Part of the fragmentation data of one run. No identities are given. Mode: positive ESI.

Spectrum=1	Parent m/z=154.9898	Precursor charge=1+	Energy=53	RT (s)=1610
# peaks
{59.2692, 712}
{138.6615, 924}
{140.5098, 865}
{143.9502, 1000}
{146.4423, 888}
{148.9384, 833}
$$$$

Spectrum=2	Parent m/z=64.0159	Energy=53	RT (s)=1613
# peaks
{56.6655, 467}
{59.4408, 498}
{59.7981, 428}
{64.0186, 1000}
$$$$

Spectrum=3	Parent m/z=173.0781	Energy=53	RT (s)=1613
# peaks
{52.0603, 254}
{70.0435, 266}
{86.0966, 1000}
{89.1108, 368}
{119.0089, 314}
{129.9837, 335}
$$$$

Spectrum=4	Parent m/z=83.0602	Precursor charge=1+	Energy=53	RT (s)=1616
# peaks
{56.0500, 1000}
$$$$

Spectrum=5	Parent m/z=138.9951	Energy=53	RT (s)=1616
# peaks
{61.1587, 736}
{61.7358, 860}
{63.7872, 760}
{73.7163, 786}
{88.5109, 815}
{89.6233, 888}
{95.4361, 1000}
$$$$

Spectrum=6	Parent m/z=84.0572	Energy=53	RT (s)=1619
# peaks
{56.0500, 1000}
{56.9980, 320}
$$$$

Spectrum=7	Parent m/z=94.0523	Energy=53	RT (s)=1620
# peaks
{54.0343, 919}
{64.5064, 846}
{88.9865, 1000}
$$$$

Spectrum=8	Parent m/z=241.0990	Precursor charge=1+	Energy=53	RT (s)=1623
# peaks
{74.0166, 196}
{123.1627, 181}
{127.0127, 901}
{128.0159, 1000}
{153.1983, 201}
{154.0742, 189}
{241.1001, 587}
$$$$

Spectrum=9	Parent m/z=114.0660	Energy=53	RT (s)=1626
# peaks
{60.7349, 231}
{65.5828, 243}
{70.3078, 246}
{71.1647, 239}
{79.2209, 274}
{92.2989, 284}
{112.3455, 260}
{114.0666, 1000}
$$$$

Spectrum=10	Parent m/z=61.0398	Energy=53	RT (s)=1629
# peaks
{61.0401, 1000}
{61.0845, 18}
$$$$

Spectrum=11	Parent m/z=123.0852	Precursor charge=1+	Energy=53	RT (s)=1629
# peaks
{67.0515, 39}
{68.0576, 66}
{78.0340, 35}
{80.0497, 95}
{95.0603, 35}
{95.0687, 112}
{96.0446, 45}
{96.0748, 97}
{123.0859, 1000}
$$$$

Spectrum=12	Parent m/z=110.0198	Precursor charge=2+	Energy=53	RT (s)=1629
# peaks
{53.3760, 674}
{62.9078, 884}
{64.7127, 796}
{64.7752, 808}
{71.8594, 824}
{124.2106, 778}
{140.5795, 845}
{141.8308, 815}
{197.8841, 994}
{215.3660, 900}
{216.0860, 1000}
$$$$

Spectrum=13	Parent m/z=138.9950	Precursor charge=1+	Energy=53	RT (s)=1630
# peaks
{58.2870, 561}
{63.5333, 517}
{68.2182, 620}
{75.7716, 628}
{77.5741, 612}
{91.5506, 667}
{91.9491, 1000}
{96.2219, 640}
{127.7213, 800}
$$$$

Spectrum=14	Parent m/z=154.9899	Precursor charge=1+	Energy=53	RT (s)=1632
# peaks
{52.9663, 803}
{66.2159, 1000}
{68.7831, 726}
{72.1473, 764}
{72.9378, 867}
{85.7873, 956}
$$$$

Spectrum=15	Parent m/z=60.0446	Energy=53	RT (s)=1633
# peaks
{60.0448, 404}
{60.0561, 1000}
{60.0812, 261}
$$$$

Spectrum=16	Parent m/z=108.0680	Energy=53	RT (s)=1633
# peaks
{60.5778, 987}
{87.0847, 1000}
$$$$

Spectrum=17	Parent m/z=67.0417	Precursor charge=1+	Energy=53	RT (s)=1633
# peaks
{51.1752, 1000}
{52.8152, 997}
$$$$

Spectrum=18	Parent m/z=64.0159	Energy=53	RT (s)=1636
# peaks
{52.4314, 402}
{60.3225, 468}
{64.0184, 1000}
$$$$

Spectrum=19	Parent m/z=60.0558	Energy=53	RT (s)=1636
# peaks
{60.0448, 514}
{60.0561, 1000}
{60.0812, 287}
$$$$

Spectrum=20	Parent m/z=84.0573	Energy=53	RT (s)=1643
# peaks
{50.0605, 316}
{56.0499, 1000}
$$$$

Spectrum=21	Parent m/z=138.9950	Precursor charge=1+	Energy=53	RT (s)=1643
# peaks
{77.9426, 885}
{93.0452, 1000}
{124.8919, 789}
{132.0441, 919}
$$$$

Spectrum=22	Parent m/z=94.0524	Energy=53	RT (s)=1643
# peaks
{51.1316, 805}
{51.9330, 724}
{54.0345, 939}
{57.4105, 833}
{66.6088, 892}
{67.2862, 947}
{70.6651, 885}
{72.1548, 770}
{75.8614, 1000}
$$$$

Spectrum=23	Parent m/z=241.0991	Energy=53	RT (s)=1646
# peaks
{91.9516, 352}
{126.8439, 232}
{127.0128, 893}
{128.0162, 1000}
{153.1522, 227}
{160.0117, 212}
{201.9481, 237}
{229.9017, 266}
{241.1001, 265}
$$$$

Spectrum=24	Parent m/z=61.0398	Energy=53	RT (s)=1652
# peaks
{61.0401, 1000}
{61.0846, 12}
$$$$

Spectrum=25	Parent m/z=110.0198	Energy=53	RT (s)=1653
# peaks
{50.7792, 831}
{59.8332, 879}
{74.7380, 1000}
$$$$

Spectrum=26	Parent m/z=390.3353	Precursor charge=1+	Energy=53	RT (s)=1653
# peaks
{55.0182, 686}
{60.0740, 701}
{102.0088, 717}
{133.0654, 738}
{133.9182, 887}
{274.8238, 1000}
{300.3580, 922}
$$$$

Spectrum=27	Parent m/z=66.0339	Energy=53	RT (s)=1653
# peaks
{55.2401, 42}
{55.7653, 40}
{61.4146, 44}
{62.0559, 50}
{62.5172, 50}
{66.0342, 1000}
$$$$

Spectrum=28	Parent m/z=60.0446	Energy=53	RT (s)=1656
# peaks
{53.0431, 9}
{60.0448, 1000}
$$$$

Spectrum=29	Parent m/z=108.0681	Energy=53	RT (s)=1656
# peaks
{63.1625, 869}
{63.3708, 849}
{65.3321, 828}
{97.3684, 1000}
{98.7216, 941}
$$$$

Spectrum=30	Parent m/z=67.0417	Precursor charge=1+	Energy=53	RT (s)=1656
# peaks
{50.5578, 902}
{50.9679, 959}
{67.0419, 1000}
$$$$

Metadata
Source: Rattus norvegicus
MS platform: Thermo Q Exactive Orbitrap
This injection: dose: 15 mg/kg/day; treatment: fluoxetine; material: serum; health: chronic social isolation (depression model); time: 3 weeks treatment; group: Chronic social isolation
Project: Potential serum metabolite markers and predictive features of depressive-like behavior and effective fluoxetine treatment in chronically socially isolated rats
